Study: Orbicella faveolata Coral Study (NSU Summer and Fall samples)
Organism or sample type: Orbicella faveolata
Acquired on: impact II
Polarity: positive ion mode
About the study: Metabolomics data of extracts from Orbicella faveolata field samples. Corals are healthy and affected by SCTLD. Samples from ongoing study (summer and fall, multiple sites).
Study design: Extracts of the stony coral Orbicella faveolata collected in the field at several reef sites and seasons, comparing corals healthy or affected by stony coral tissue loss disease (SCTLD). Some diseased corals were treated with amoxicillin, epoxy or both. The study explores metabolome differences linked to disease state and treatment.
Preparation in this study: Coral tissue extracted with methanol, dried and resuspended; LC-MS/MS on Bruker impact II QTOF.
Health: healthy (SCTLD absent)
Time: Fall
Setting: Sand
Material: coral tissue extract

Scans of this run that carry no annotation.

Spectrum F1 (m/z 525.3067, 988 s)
strong (>30%): 126.031 252.063 262.252 264.268 270.073 516.297
medium (5-30%): 93.070 150.031 515.289

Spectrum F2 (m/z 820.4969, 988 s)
strong (>30%): 137.059 184.073 277.180 820.494
medium (5-30%): 203.179 231.174 249.185 341.305 351.216 617.477 635.487 802.483 818.593
weak (<5%): 86.096 111.044

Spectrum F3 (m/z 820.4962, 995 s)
strong (>30%): 184.073 277.179 820.493
medium (5-30%): 137.059 231.174 249.184 341.304 351.216 617.476 635.485 802.482 818.596
weak (<5%): 203.179

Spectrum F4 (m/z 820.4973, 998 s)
strong (>30%): 184.073 277.180 820.495
medium (5-30%): 137.060 231.174 249.185 341.305 351.217 617.477 635.487 802.484 818.596
weak (<5%): 86.096

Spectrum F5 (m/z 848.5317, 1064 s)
strong (>30%): 184.073 305.211 848.525
medium (5-30%): 104.107 137.060 645.507 663.520 830.517 846.570
weak (<5%): 196.073

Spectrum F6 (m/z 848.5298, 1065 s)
strong (>30%): 184.073 305.210 848.525
medium (5-30%): 104.107 277.216 379.248 645.507 830.515 846.568
weak (<5%): 196.074

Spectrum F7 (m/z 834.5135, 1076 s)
strong (>30%): 184.073 277.180
medium (5-30%): 137.060 249.186 832.572 834.512
weak (<5%): 617.477 649.504

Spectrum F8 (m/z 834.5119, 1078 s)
strong (>30%): 184.073 277.180
medium (5-30%): 137.060 249.186 617.478 649.502 802.484 832.575 834.511
weak (<5%): 231.174

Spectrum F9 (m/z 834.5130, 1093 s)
strong (>30%): 184.073 277.179 834.508
medium (5-30%): 137.060 231.174 249.184 341.303 617.475 649.501 802.483 832.571
weak (<5%): 104.106

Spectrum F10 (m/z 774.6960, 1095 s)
strong (>30%): 184.073 344.352
medium (5-30%): 74.060 772.617

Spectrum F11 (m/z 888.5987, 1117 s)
strong (>30%): 104.106 184.072 888.594
medium (5-30%): 132.101 870.584
weak (<5%): 280.264

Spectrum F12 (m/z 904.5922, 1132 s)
strong (>30%): 104.107 132.102 904.591
medium (5-30%): 184.073 276.144 738.458 778.486
weak (<5%): 818.519 858.549

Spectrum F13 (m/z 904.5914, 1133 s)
strong (>30%): 104.107 132.102 904.590
medium (5-30%): 184.073 738.461 778.490 818.519
weak (<5%): 348.169

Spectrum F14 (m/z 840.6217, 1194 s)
strong (>30%): 184.073
medium (5-30%): 104.106 838.626 840.615
weak (<5%): 86.096

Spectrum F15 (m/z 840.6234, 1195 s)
strong (>30%): 184.073
medium (5-30%): 104.107 838.627 840.616

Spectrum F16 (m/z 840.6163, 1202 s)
strong (>30%): 184.073
medium (5-30%): 104.106 838.630 840.618
weak (<5%): 132.102

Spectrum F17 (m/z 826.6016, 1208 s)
strong (>30%): 184.073 826.599
medium (5-30%): 104.106 132.101 824.576

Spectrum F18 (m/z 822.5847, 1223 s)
strong (>30%): 104.106 132.101 184.073 822.584
medium (5-30%): 820.570

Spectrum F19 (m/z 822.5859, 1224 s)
strong (>30%): 104.106 132.101 184.072 822.583
medium (5-30%): 820.569

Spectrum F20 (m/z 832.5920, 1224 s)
strong (>30%): 104.106 132.101 832.590
medium (5-30%): 184.073 348.165 472.364 586.395 626.424 666.457 830.624
weak (<5%): 176.090 362.179 706.488

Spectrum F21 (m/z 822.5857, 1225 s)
strong (>30%): 104.106 132.101 184.073 822.585
medium (5-30%): 820.570

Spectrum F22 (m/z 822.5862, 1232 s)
strong (>30%): 104.106 132.101 184.072 822.585

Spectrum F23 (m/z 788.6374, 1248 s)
strong (>30%): 184.073
medium (5-30%): 236.149 522.379 788.639
weak (<5%): 86.096 125.000

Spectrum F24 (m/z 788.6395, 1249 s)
strong (>30%): 184.073
medium (5-30%): 236.148 522.379 788.637
weak (<5%): 502.409

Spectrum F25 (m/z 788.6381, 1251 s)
strong (>30%): 184.073 788.637
medium (5-30%): 236.149 522.379

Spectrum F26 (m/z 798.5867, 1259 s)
strong (>30%): 184.073
medium (5-30%): 104.107 132.101 185.076 796.618 798.585

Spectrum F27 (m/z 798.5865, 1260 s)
strong (>30%): 184.073
medium (5-30%): 104.107 132.101 185.076 796.621 798.587

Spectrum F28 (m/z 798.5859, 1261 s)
strong (>30%): 184.073
medium (5-30%): 104.107 132.102 185.076 796.621 798.587
weak (<5%): 86.096

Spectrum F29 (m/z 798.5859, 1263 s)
strong (>30%): 104.107 184.073 798.586
medium (5-30%): 132.102 796.620
weak (<5%): 86.096

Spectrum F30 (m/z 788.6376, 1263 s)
strong (>30%): 184.073 788.639
medium (5-30%): 236.149 502.410 522.379
weak (<5%): 86.096

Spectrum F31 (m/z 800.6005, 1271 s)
strong (>30%): 104.106 132.101 184.073 800.600
medium (5-30%): 798.586

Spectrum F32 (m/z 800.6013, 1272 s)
strong (>30%): 104.106 800.600
medium (5-30%): 132.101 184.073 798.586
weak (<5%): 86.096 105.110 178.107

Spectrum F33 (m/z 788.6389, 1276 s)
strong (>30%): 184.073 788.638
medium (5-30%): 104.107 236.149 522.381 786.588

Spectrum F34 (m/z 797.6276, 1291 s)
strong (>30%): 104.106 132.101 184.073

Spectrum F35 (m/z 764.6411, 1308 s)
strong (>30%): 184.073
medium (5-30%): 764.637
weak (<5%): 500.396

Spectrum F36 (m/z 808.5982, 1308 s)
strong (>30%): 184.073 808.603
medium (5-30%): 236.150 522.379
weak (<5%): 86.096

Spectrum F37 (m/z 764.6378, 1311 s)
strong (>30%): 184.073
medium (5-30%): 764.637

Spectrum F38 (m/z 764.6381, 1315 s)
strong (>30%): 184.073
medium (5-30%): 764.639
weak (<5%): 500.395

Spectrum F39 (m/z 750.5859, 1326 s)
strong (>30%): 104.106 184.073 750.585
medium (5-30%): 132.101 361.273
weak (<5%): 86.096

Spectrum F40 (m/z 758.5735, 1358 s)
strong (>30%): 184.073 758.580
medium (5-30%): 236.149
